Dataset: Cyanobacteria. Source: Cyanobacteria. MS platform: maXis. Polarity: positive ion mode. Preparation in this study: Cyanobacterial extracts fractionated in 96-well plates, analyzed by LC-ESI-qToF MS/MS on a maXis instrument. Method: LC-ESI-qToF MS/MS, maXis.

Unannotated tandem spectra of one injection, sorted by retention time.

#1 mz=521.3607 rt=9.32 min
# ProductMz  Relative intensity
121.1073  0.01
144.9838  0.01
158.9581  0.01
208.0489  0.01
270.3130  0.02
277.1577  0.01
293.1541  0.01
308.1336  0.01
371.7483  0.01
382.3014  0.01
439.1181  0.01
441.3690  0.01
452.2144  0.01
453.9216  0.02
455.2583  0.01
460.0868  0.01
468.4966  0.01
479.1236  0.01
479.3196  0.01
479.3516  0.02
503.9647  0.01
513.9597  0.01
517.7206  0.01
518.3380  0.01
518.3911  0.01
518.5536  0.01
519.3438  0.02
521.3613  1.00

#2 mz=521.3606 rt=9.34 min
# ProductMz  Relative intensity
127.1089  0.03
197.0900  0.03
252.8796  0.03
264.1334  0.03
270.3173  0.06
271.1337  0.03
295.1987  0.02
309.1510  0.02
320.8587  0.03
323.2000  0.03
355.1953  0.03
362.7787  0.03
418.3329  0.03
419.2838  0.03
439.3891  0.03
474.8071  0.03
477.3253  0.03
480.2739  0.04
492.0525  0.03
494.9839  0.03
496.2467  0.03
512.3004  0.03
518.3383  0.03
519.3372  0.05
519.3973  0.03
519.4529  0.03
519.5742  0.06
521.3591  1.00

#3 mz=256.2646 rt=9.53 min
# ProductMz  Relative intensity
115.1013  0.06
121.9631  0.04
139.9879  0.04
150.1505  0.04
158.9607  0.04
165.9030  0.04
171.1192  0.04
178.9871  0.04
183.1112  0.04
191.0159  0.04
200.1139  0.04
212.8884  0.04
213.9176  0.05
217.1229  0.05
224.2318  0.04
238.2499  0.04
239.2687  0.06
256.2640  1.00

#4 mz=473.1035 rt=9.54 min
# ProductMz  Relative intensity
116.0540  0.28
117.0569  0.06
128.1431  0.06
172.1159  0.43
174.1134  0.06
192.0626  0.08
205.1654  0.08
226.9566  0.06
269.9522  0.06
270.0144  0.06
286.0335  0.12
288.0331  0.04
294.8573  0.06
330.6857  0.06
390.7362  0.09
414.8521  0.07
415.2698  0.07
455.5476  0.07
470.3513  0.07
471.1037  1.00
471.3307  0.10
473.1009  0.91

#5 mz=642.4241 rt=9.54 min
# ProductMz  Relative intensity
134.0843  0.07
199.0595  0.09
229.1598  0.08
236.9715  0.10
252.1556  0.11
283.2715  0.10
286.1057  0.09
300.7821  0.07
334.3222  0.08
363.0787  0.07
371.1670  0.09
372.1685  0.10
379.9144  0.08
498.9023  0.07
532.8055  0.09
558.7255  0.09
559.2714  0.07
583.8704  0.08
596.1886  0.07
638.3825  0.07
640.4608  0.08
642.4226  1.00

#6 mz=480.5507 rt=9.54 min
# ProductMz  Relative intensity
139.0123  0.08
168.0712  0.09
184.9011  0.08
241.1566  0.09
256.2587  0.08
301.2180  0.06
313.2488  0.07
439.1510  0.21
440.1348  0.12
441.1298  0.08
442.1266  0.09
477.0879  0.08
477.3395  0.09
478.0790  0.08
478.5317  0.08
480.5487  1.00

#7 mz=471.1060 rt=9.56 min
# ProductMz  Relative intensity
116.0552  0.04
116.0769  0.01
128.1443  0.03
134.8576  0.01
166.9893  0.01
172.1155  0.17
173.1173  0.07
204.9746  0.01
206.9712  0.01
240.1533  0.01
252.8801  0.01
268.0232  0.02
270.0255  0.03
286.0355  0.03
288.0359  0.02
289.1404  0.01
326.2384  0.01
356.0743  0.01
395.1596  0.02
397.1643  0.01
404.8118  0.01
450.1605  0.01
450.9716  0.01
467.5285  0.02
468.5415  0.07
469.3743  0.01
469.5484  0.01
471.1062  1.00

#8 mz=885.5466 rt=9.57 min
# ProductMz  Relative intensity
128.1412  0.04
172.1169  0.19
174.0583  0.04
189.0926  0.04
192.0599  0.05
233.0752  0.05
245.0731  0.04
254.1254  0.04
288.0382  0.08
329.1351  0.05
339.1507  0.04
369.1683  0.08
455.1189  0.04
467.5328  0.05
471.1060  0.16
472.1066  0.08
473.1021  1.00
473.1632  0.04
474.1061  0.20
475.0995  0.25
476.1017  0.09
477.0945  0.06
522.5978  0.05
574.1536  0.04
807.2307  0.06
867.5337  0.05
881.5864  0.04
885.5507  0.24

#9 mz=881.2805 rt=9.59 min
# ProductMz  Relative intensity
165.0888  0.03
172.1152  0.26
173.1195  0.03
210.0722  0.03
226.9548  0.05
268.0232  0.03
270.0226  0.07
286.0358  0.06
288.0313  0.08
388.8658  0.03
443.1819  0.03
466.5433  0.03
471.1049  1.00
472.1068  0.43
473.1028  0.84
474.1027  0.28
475.1023  0.15
476.1073  0.08

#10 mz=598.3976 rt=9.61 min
# ProductMz  Relative intensity
187.0126  0.12
226.9562  0.13
291.0927  0.15
331.1490  0.12
352.8590  0.12
369.2406  0.12
381.3043  0.12
387.1837  0.16
471.2493  0.12
504.0230  0.13
538.2355  0.15
554.4335  0.12
562.8843  0.21
565.8469  0.13
573.2090  0.13
581.2760  0.12
587.4054  0.13
595.3546  0.10
595.9136  0.14
596.3888  0.16
598.3951  1.00

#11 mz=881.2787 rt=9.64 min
# ProductMz  Relative intensity
116.0533  0.05
156.9547  0.05
158.9658  0.05
172.1123  0.13
212.0732  0.07
226.9483  0.16
265.0630  0.05
268.0184  0.05
286.0309  0.10
294.1197  0.07
303.1063  0.05
325.3797  0.05
363.9327  0.05
375.8831  0.05
387.1684  0.05
471.1053  1.00
472.1041  0.34
473.1049  0.58
473.2227  0.07
473.8163  0.09
474.1086  0.26
475.0982  0.14
478.2708  0.05
677.8881  0.05
744.9272  0.05
829.6584  0.05
853.5140  0.05
867.5804  0.06

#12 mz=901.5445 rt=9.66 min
# ProductMz  Relative intensity
171.0828  0.04
226.9516  0.13
233.0797  0.06
271.1285  0.06
301.1391  0.07
315.1167  0.05
371.1424  0.04
385.1640  0.06
386.1591  0.04
403.1731  0.04
404.1910  0.06
423.2900  0.04
503.3433  0.04
504.2109  0.04
519.3617  0.03
634.8717  0.04
687.4235  0.07
688.4307  0.08
689.4247  0.04
743.4482  0.13
785.5223  0.03
797.5000  0.08
810.4905  0.03
867.5338  0.11
868.5360  0.06
869.5128  0.11
870.5170  0.05
901.5428  1.00

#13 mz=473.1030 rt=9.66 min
# ProductMz  Relative intensity
62.8906  0.06
116.0530  0.13
117.0612  0.05
118.0452  0.05
120.0845  0.05
128.1456  0.07
147.1174  0.05
158.9632  0.05
172.1163  0.41
173.1220  0.16
174.1080  0.05
182.9335  0.05
200.9566  0.06
226.9476  0.05
287.0390  0.05
396.6559  0.05
405.8413  0.05
461.1508  0.05
470.8278  0.03
470.9341  0.05
471.1046  1.00
471.2421  0.05
471.3228  0.08
473.1047  0.62

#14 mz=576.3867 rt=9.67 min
# ProductMz  Relative intensity
135.0494  0.11
137.0575  0.10
156.0905  0.10
158.9984  0.10
168.1150  0.13
169.1877  0.10
226.9562  0.10
232.1341  0.12
237.1492  0.10
256.2587  0.09
261.0375  0.11
306.8879  0.09
374.8571  0.10
381.2423  0.09
437.0814  0.09
450.4220  0.12
465.3575  0.09
473.3430  0.13
519.3254  0.13
531.3175  0.09
574.3513  0.10
574.3933  0.09
574.4271  0.14
576.3845  1.00

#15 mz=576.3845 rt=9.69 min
# ProductMz  Relative intensity
226.9460  0.06
238.9055  0.06
345.1733  0.06
391.1493  0.07
439.1476  0.08
442.8728  0.06
444.8575  0.06
487.0109  0.07
514.0863  0.07
529.1227  0.06
533.8395  0.08
560.3072  0.07
565.4020  0.06
565.8991  0.08
566.4011  0.07
567.7376  0.11
573.3934  0.06
573.9141  0.08
574.2958  0.05
574.4058  0.12
576.3840  1.00

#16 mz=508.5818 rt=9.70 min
# ProductMz  Relative intensity
105.0658  0.06
124.0824  0.09
163.0748  0.06
166.0929  0.08
172.1142  0.06
226.9521  0.23
236.1298  0.06
253.1111  0.07
256.2556  0.06
272.3251  0.06
306.8886  0.08
333.2823  0.07
370.3432  0.09
371.2515  0.07
376.7556  0.07
377.0338  0.06
392.8796  0.11
394.8585  0.08
404.0712  0.07
415.7852  0.08
417.2150  0.06
439.2397  0.06
465.2525  0.11
471.0979  0.09
472.1061  0.07
474.3007  0.06
504.8102  0.07
508.5793  1.00

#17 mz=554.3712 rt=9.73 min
# ProductMz  Relative intensity
147.0836  0.05
165.1322  0.05
184.8821  0.04
199.0977  0.05
210.1153  0.04
221.1296  0.04
352.8986  0.04
395.2260  0.04
421.2000  0.04
424.2978  0.05
468.7424  0.04
471.1030  0.04
472.3604  0.04
473.3818  0.04
473.9102  0.04
477.3001  0.04
510.9862  0.05
527.0233  0.05
528.2943  0.04
543.8650  0.04
544.3871  0.06
551.3495  0.05
551.9005  0.05
552.3909  0.06
552.4391  0.08
552.5733  0.05
552.8460  0.06
554.3708  1.00

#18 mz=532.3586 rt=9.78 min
# ProductMz  Relative intensity
157.1045  0.04
169.1957  0.04
207.1404  0.04
210.1129  0.05
222.1464  0.04
226.9517  0.06
232.1314  0.06
265.0860  0.05
359.2665  0.05
363.7888  0.05
380.2798  0.05
395.2311  0.04
395.7199  0.06
396.2048  0.04
430.9207  0.04
432.1570  0.04
457.3215  0.05
465.2133  0.04
465.3453  0.04
488.3216  0.04
489.8181  0.04
496.3191  0.04
521.3669  0.04
521.8654  0.07
525.6043  0.04
529.8788  0.05
530.4048  0.05
532.3583  1.00

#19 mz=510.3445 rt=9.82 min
# ProductMz  Relative intensity
157.1143  0.05
172.1180  0.04
226.9534  0.04
242.2893  0.04
270.3122  0.05
284.7243  0.04
293.0012  0.05
306.8911  0.06
323.2221  0.04
329.2398  0.05
373.2099  0.04
373.8292  0.05
374.8805  0.05
402.3128  0.04
413.2729  0.05
424.8109  0.04
437.2107  0.05
442.8888  0.04
453.2441  0.05
463.3120  0.04
471.1048  0.09
473.0975  0.06
473.7548  0.04
499.8680  0.05
507.8732  0.07
508.2670  0.08
508.5815  0.77
510.3443  1.00

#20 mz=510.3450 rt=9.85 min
# ProductMz  Relative intensity
116.0601  0.08
182.0411  0.06
188.1033  0.07
226.9569  0.07
256.3132  0.07
257.2956  0.07
259.7565  0.08
280.1884  0.08
308.8895  0.06
353.0577  0.06
376.8797  0.06
398.2556  0.07
429.8224  0.07
440.1541  0.07
442.8934  0.07
464.5190  0.05
465.2423  0.08
469.8126  0.07
472.1002  0.05
474.0975  0.09
492.5573  0.06
492.9682  0.09
499.8604  0.06
507.5244  0.09
508.2502  0.06
508.5800  1.00
508.7953  0.08
510.3449  0.60

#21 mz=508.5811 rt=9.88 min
# ProductMz  Relative intensity
119.0897  0.06
184.8847  0.10
222.8999  0.06
226.9459  0.04
231.1343  0.06
254.2869  0.07
297.2267  0.06
306.8896  0.07
316.7916  0.06
347.7924  0.06
471.0993  0.04
506.5513  0.05
508.5793  1.00

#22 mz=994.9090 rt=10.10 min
# ProductMz  Relative intensity
213.1151  0.07
226.9461  0.12
227.9534  0.06
242.9218  0.07
362.9333  0.07
392.2488  0.06
413.2892  0.07
439.0939  0.06
443.3037  0.06
450.8196  0.07
456.8403  0.07
520.5686  0.06
522.5969  1.00
523.6020  0.43
524.6055  0.15
525.5948  0.06
540.7881  0.06
592.8213  0.07
635.8812  0.07
678.7903  0.08
750.2498  0.06
758.4110  0.07
787.0522  0.08
827.8024  0.08
864.8101  0.07
881.2585  0.08
905.6194  0.06
994.9141  0.12

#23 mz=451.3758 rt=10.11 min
# ProductMz  Relative intensity
205.1884  0.07
252.8896  0.10
318.2640  0.08
327.2746  0.07
381.2932  0.07
382.2972  0.05
413.2658  0.22
413.3094  0.07
418.7737  0.07
448.2455  0.07
449.3482  0.06
451.3755  1.00

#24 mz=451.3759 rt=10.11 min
# ProductMz  Relative intensity
71.0520  0.03
124.0823  0.04
186.0097  0.03
188.1003  0.04
195.9882  0.03
222.9774  0.02
226.9537  0.03
226.9777  0.03
228.2298  0.02
232.8928  0.03
235.2029  0.03
259.0329  0.03
271.1963  0.03
309.2809  0.03
323.2434  0.03
336.8416  0.02
371.1555  0.03
381.2984  0.04
385.1909  0.02
401.8058  0.02
410.9696  0.03
412.0840  0.03
413.2628  0.07
449.2027  0.02
449.3667  0.03
451.3755  1.00

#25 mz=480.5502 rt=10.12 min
# ProductMz  Relative intensity
158.0111  0.06
158.9658  0.08
161.1387  0.05
167.0767  0.06
226.9567  0.06
229.2713  0.05
242.2861  0.05
243.9463  0.06
254.2935  0.07
257.2665  0.07
274.2201  0.06
284.0290  0.06
320.8111  0.05
364.4263  0.05
413.2646  0.09
439.1315  0.10
459.1528  0.05
477.5135  0.06
478.2749  0.05
478.5332  0.04
480.5500  1.00

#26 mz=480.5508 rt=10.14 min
# ProductMz  Relative intensity
172.1150  0.04
204.0833  0.04
226.9503  0.04
228.2776  0.03
270.3084  0.04
278.1857  0.04
285.0251  0.04
301.2168  0.04
322.3490  0.04
371.2240  0.04
413.2723  0.04
420.2852  0.05
439.1249  0.07
440.1283  0.05
441.1272  0.07
441.3521  0.04
450.8059  0.05
477.0563  0.04
478.5523  0.04
480.5470  1.00

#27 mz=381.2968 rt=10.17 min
# ProductMz  Relative intensity
106.9159  0.05
107.9690  0.06
111.1155  0.05
121.0350  0.07
128.9488  0.05
158.9630  0.14
171.9349  0.05
172.1187  0.09
174.9372  0.04
175.9554  0.05
176.9768  0.05
184.8863  0.06
191.1834  0.05
195.1473  0.06
226.9522  0.13
242.9222  0.06
243.9392  0.10
267.1404  0.05
269.8662  0.07
277.1112  0.05
286.3067  0.09
313.2769  0.05
338.3551  0.05
343.1386  0.05
359.0166  0.05
379.2583  0.06
379.3075  0.08
381.2939  1.00

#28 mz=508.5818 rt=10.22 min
# ProductMz  Relative intensity
158.9616  0.05
197.0593  0.03
214.1677  0.02
226.9510  0.07
227.9589  0.03
235.1264  0.03
254.1408  0.04
256.3001  0.02
304.8477  0.02
306.8958  0.04
308.8851  0.02
318.8636  0.02
355.1765  0.02
371.2010  0.03
373.1515  0.03
395.2257  0.03
413.3085  0.02
463.1012  0.03
464.3570  0.02
465.4170  0.04
472.1134  0.03
480.8981  0.03
487.8057  0.03
505.4275  0.02
506.3651  0.02
506.5244  0.02
506.5733  0.03
508.5818  1.00

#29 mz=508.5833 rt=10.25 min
# ProductMz  Relative intensity
90.9777  0.02
132.9870  0.03
226.9483  0.04
233.1294  0.02
269.3145  0.02
270.3247  0.03
284.2936  0.02
287.1263  0.03
292.8984  0.03
306.9012  0.04
308.8885  0.04
313.2751  0.03
323.0497  0.03
348.7802  0.03
395.7362  0.02
412.3096  0.04
442.8842  0.02
452.4977  0.03
469.8158  0.04
489.8034  0.02
499.3551  0.02
501.9469  0.03
504.6573  0.02
505.3446  0.02
506.5410  0.02
506.5753  0.04
507.0073  0.03
508.5815  1.00

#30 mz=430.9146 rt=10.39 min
# ProductMz  Relative intensity
90.9778  0.05
105.0719  0.05
109.1024  0.08
122.0599  0.05
131.0868  0.05
145.0990  0.06
149.1037  0.06
157.0968  0.05
157.9186  0.05
158.9644  0.16
203.1776  0.05
226.9519  1.00
227.9593  0.07
342.3432  0.06
364.8254  0.05
385.3470  0.05
393.3546  0.20
394.2496  0.05
394.3563  0.06
401.3791  0.05
411.3682  0.18
412.3690  0.08
414.8806  0.05
428.2388  0.06
428.7291  0.06
429.2833  0.06
429.3159  0.09
429.3733  0.13

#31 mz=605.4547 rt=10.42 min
# ProductMz  Relative intensity
118.1230  0.04
129.9906  0.04
158.9694  0.06
159.9635  0.04
226.9477  0.08
239.9217  0.04
269.9651  0.04
298.9209  0.04
305.2582  0.04
306.8998  0.05
323.1942  0.09
324.1993  0.04
421.2122  0.04
430.9188  0.06
457.8527  0.04
469.9712  0.04
470.8173  0.04
489.3503  0.04
490.3414  0.04
545.4296  1.00
545.5837  0.05
546.4354  0.21
547.4404  0.18
578.4291  0.04
603.2947  0.04
603.4073  0.20
603.5086  0.04
605.4584  0.27

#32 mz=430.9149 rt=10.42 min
# ProductMz  Relative intensity
110.1025  0.04
158.9653  0.13
165.0913  0.05
182.8984  0.04
226.9503  1.00
227.0803  0.05
227.9510  0.10
243.1634  0.05
252.8703  0.05
253.1837  0.05
255.2082  0.04
274.2628  0.04
294.9385  0.05
297.0656  0.04
304.9800  0.04
313.2944  0.04
351.2492  0.04
355.3006  0.04
371.1476  0.05
397.1870  0.04
411.3640  0.05
412.3715  0.04
428.3085  0.04
429.2968  0.04
429.3709  0.05

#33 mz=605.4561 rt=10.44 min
# ProductMz  Relative intensity
149.0549  0.03
158.9631  0.05
163.9373  0.03
172.1151  0.04
226.9525  0.05
265.9811  0.04
319.7885  0.03
336.9140  0.03
431.8415  0.03
451.3006  0.03
456.8522  0.03
465.8380  0.04
509.3080  0.05
532.5018  0.03
545.4326  1.00
546.4372  0.27
547.4386  0.07
557.8032  0.03
602.4434  0.05
602.5054  0.04
603.4003  0.10
603.4926  0.04
605.4516  0.30

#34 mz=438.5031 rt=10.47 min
# ProductMz  Relative intensity
121.0982  0.08
305.1601  0.09
314.1468  0.08
371.1620  0.07
372.1520  0.08
373.2240  0.08
435.2719  0.09
436.2982  0.07
436.4981  0.05
438.5013  1.00

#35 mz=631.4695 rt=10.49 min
# ProductMz  Relative intensity
90.9766  0.04
158.9613  0.11
226.9516  0.28
227.9498  0.05
262.1992  0.04
275.1602  0.05
277.1939  0.05
294.8875  0.05
294.9455  0.05
335.1190  0.05
362.9261  0.29
430.9095  0.39
482.5579  0.05
494.9660  0.05
498.8979  0.08
529.5020  0.04
564.8477  0.04
566.8929  0.05
571.4502  1.00
572.4481  0.56
573.4523  0.13
574.4524  0.07
598.3982  0.05
627.8947  0.04
628.3873  0.07
628.4659  0.06
629.4694  0.06
631.4671  0.32

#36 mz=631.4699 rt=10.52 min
# ProductMz  Relative intensity
158.9637  0.16
183.0812  0.03
183.1057  0.04
187.1243  0.03
204.1148  0.04
226.9516  0.26
294.9700  0.04
345.2436  0.03
352.2236  0.05
362.9277  0.28
363.9779  0.03
426.3419  0.03
426.6955  0.03
430.8621  0.04
430.9165  0.18
461.3596  0.03
467.4291  0.04
498.8977  0.08
563.8651  0.03
566.8826  0.05
571.4474  1.00
571.9921  0.03
572.4498  0.30
573.4520  0.06
610.4357  0.05
628.9134  0.04
629.4618  0.03
631.4673  0.39

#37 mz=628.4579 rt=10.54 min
# ProductMz  Relative intensity
155.0879  0.08
158.9832  0.11
175.0757  0.09
189.1088  0.08
242.9214  0.08
247.1053  0.08
294.9426  0.10
315.1820  0.12
320.2907  0.09
340.3573  0.27
346.3168  0.08
352.2473  0.09
443.8480  0.08
474.9159  0.10
523.0146  0.08
548.4325  0.08
556.8262  0.08
567.4056  0.09
571.3474  0.09
571.4464  1.00
572.4568  0.31
573.4599  0.08
596.4406  0.11
597.4303  0.09
610.4438  0.08
625.3148  0.09
625.3978  0.17
628.4562  0.42

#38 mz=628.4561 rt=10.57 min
# ProductMz  Relative intensity
120.0954  0.07
168.0944  0.08
174.1080  0.10
183.0681  0.10
192.1398  0.08
226.9475  0.12
228.1756  0.11
239.1795  0.15
266.1495  0.08
275.1602  0.15
276.1681  0.12
320.8717  0.14
340.3546  0.11
343.3012  0.08
395.3330  0.07
411.1189  0.10
458.3580  0.10
571.4480  1.00
571.5475  0.10
572.4493  0.29
572.5234  0.08
573.4553  0.09
596.5045  0.08
597.4274  0.09
625.3774  0.11
625.6464  0.08
626.8688  0.09
628.4582  0.30

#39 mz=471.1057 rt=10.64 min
# ProductMz  Relative intensity
116.0530  0.07
172.1172  0.12
173.1180  0.09
184.8876  0.05
195.9909  0.06
200.9527  0.05
232.9049  0.05
234.0453  0.05
268.9427  0.05
268.9655  0.08
268.9981  0.05
289.0522  0.07
296.0340  0.05
301.1515  0.06
306.9193  0.06
336.9365  0.07
390.8070  0.05
428.2633  0.06
433.1497  0.05
445.8127  0.05
464.2118  0.07
467.8036  0.05
468.3160  0.07
468.5091  0.06
468.5446  0.10
469.2986  0.05
469.3781  0.20
471.1061  1.00

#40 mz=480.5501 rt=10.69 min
# ProductMz  Relative intensity
169.0633  0.03
184.8875  0.04
216.9350  0.04
226.9542  0.03
258.2600  0.03
258.3048  0.03
270.3216  0.04
294.9356  0.03
300.8509  0.04
371.1552  0.03
380.4108  0.04
436.9729  0.04
439.1311  0.08
440.1380  0.04
441.3046  0.04
446.3000  0.05
463.3842  0.03
480.5500  1.00

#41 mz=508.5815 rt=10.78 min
# ProductMz  Relative intensity
158.9706  0.02
226.9503  0.05
240.9708  0.02
243.9335  0.02
256.2974  0.02
257.3012  0.03
306.8929  0.05
341.2166  0.01
352.8061  0.02
371.1587  0.02
372.2485  0.01
388.1636  0.01
418.2596  0.02
439.8188  0.02
440.9465  0.01
441.3019  0.02
441.8831  0.02
442.2933  0.02
465.3224  0.02
469.3539  0.02
474.3040  0.02
487.8157  0.02
492.4100  0.01
505.1983  0.01
505.3178  0.02
506.4248  0.03
506.5637  0.03
508.5811  1.00

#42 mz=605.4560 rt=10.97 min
# ProductMz  Relative intensity
157.1017  0.11
158.9648  0.10
184.8903  0.12
226.9509  0.17
267.1667  0.09
268.8447  0.11
270.2891  0.10
282.3170  0.09
323.1896  0.09
336.8524  0.09
338.3521  0.09
339.9388  0.09
348.8624  0.12
353.2328  0.11
362.9307  0.14
404.9035  0.10
432.5286  0.11
440.1484  0.09
447.8880  0.09
464.5291  0.10
536.4271  0.09
545.4331  1.00
546.4327  0.53
547.4402  0.26
603.4045  0.77
603.4799  0.15
603.5963  0.11
605.4571  0.61

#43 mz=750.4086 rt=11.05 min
# ProductMz  Relative intensity
133.1022  0.10
158.9630  0.07
171.0179  0.15
218.0950  0.10
226.9507  0.20
294.9602  0.11
296.2195  0.09
329.2581  0.07
331.2873  0.07
352.9043  0.09
391.8667  0.09
430.9146  0.07
446.8941  0.08
494.5665  0.08
632.4182  0.08
634.8732  0.08
693.3438  0.11
695.3549  0.10
709.3806  1.00
709.5504  0.08
710.2811  0.13
710.3863  0.43
711.3826  0.54
711.5600  0.09
712.3876  0.28
712.4610  0.08
713.3914  0.10
746.8461  0.20

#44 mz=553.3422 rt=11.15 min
# ProductMz  Relative intensity
117.0589  0.03
187.9035  0.04
205.1666  0.03
385.1651  0.03
418.2474  0.03
441.2151  0.24
472.3717  0.04
497.1604  0.03
497.2783  1.00
497.3779  0.03
498.2818  0.50
499.2818  0.07
515.2810  0.04
516.2948  0.04
550.5531  0.04
550.6039  0.04
550.6192  0.04
551.3917  0.05
551.6434  0.04

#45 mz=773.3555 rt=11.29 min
# ProductMz  Relative intensity
135.0793  0.07
148.1208  0.08
158.9655  0.13
226.9516  0.53
226.9953  0.10
227.9679  0.08
294.9442  0.12
301.2202  0.07
341.0071  0.07
362.9290  0.14
417.0167  0.19
417.0707  0.07
418.0167  0.09
430.9131  0.33
430.9897  0.08
431.2996  0.08
432.9214  0.07
473.0736  0.42
474.0765  0.08
476.3479  0.10
498.9051  0.23
529.1312  0.09
566.8899  0.18
572.7988  0.08
605.4585  0.07
634.8788  0.22
725.5358  0.08
773.3555  1.00

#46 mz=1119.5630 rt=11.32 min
# ProductMz  Relative intensity
116.0552  0.08
128.1452  0.07
173.1161  0.08
226.9496  0.36
261.0817  0.09
284.9445  0.08
326.8988  0.10
336.9171  0.09
378.8980  0.08
383.0619  0.11
430.9169  0.13
444.8578  0.07
446.8835  0.11
471.1010  1.00
472.1096  0.35
473.1019  0.90
474.1024  0.15
474.9796  0.09
475.0978  0.13
476.1062  0.15
498.8961  0.12
557.7830  0.07
566.8730  0.07
685.4618  0.09
876.6815  0.07
990.7951  0.07
1049.7727  0.07
1088.3809  0.08

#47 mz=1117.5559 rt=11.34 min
# ProductMz  Relative intensity
226.2012  0.08
226.9514  0.20
227.9557  0.10
268.0365  0.07
362.9239  0.07
367.8567  0.07
379.9058  0.09
395.1620  0.08
404.9227  0.07
447.2796  0.08
471.1034  1.00
472.1055  0.66
473.1031  0.46
474.1074  0.22
475.1029  0.11
524.8177  0.07
554.8356  0.07
566.8895  0.09
583.8992  0.08
708.9265  0.07
838.8366  0.09
893.7604  0.08
907.8099  0.07
950.8676  0.07
952.8018  0.07
1029.7443  0.08
1051.7610  0.09
1099.3420  0.07

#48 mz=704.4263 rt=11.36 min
# ProductMz  Relative intensity
158.9645  0.32
226.9516  0.48
228.9518  0.06
233.0355  0.04
289.1014  0.19
294.9374  0.08
305.0817  0.04
345.1582  0.17
361.1373  0.05
362.1598  0.04
362.9273  0.25
368.8850  0.04
401.2236  0.08
402.2297  0.06
417.1998  0.06
430.9137  0.79
431.9116  0.07
432.9275  0.06
460.2279  0.04
498.9039  0.12
566.8950  0.15
567.8884  0.05
634.8796  0.12
699.7527  0.04
701.4803  0.06
702.4794  0.05
702.8543  0.04
704.4249  1.00

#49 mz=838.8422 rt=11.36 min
# ProductMz  Relative intensity
158.9665  0.09
202.1687  0.08
216.9234  0.07
226.9508  1.00
227.9580  0.21
228.9579  0.07
243.9337  0.09
317.2063  0.08
362.9311  0.17
405.8394  0.08
421.9846  0.09
424.8801  0.09
430.9124  0.48
431.9037  0.08
498.8953  0.18
504.9663  0.08
540.5513  0.08
566.8889  0.39
568.9047  0.08
634.8754  0.20
635.8904  0.08
692.7156  0.09
702.8659  0.28
703.8522  0.08
704.9218  0.10
719.5339  0.08
770.8865  0.07
838.8350  0.10

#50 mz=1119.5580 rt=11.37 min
# ProductMz  Relative intensity
116.0555  0.07
119.0593  0.07
135.0123  0.07
226.9491  0.23
231.0224  0.08
286.0324  0.07
432.4167  0.07
471.1034  1.00
472.1108  0.25
473.1037  0.60
474.1094  0.15
475.1079  0.16
476.1032  0.12
498.9198  0.07
515.8703  0.07
524.8278  0.09
566.8795  0.08
702.8730  0.07
703.8707  0.08
708.9277  0.08
734.7166  0.07
849.4086  0.07
894.2678  0.07
934.9609  0.07
937.8478  0.08
975.3035  0.07
1077.7141  0.08
1119.5531  0.08

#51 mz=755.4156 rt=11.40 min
# ProductMz  Relative intensity
695.3455  0.08
696.3500  0.03
709.3790  0.03
710.3862  0.34
711.3810  1.00
712.3824  0.56
713.3826  0.20
714.3854  0.04
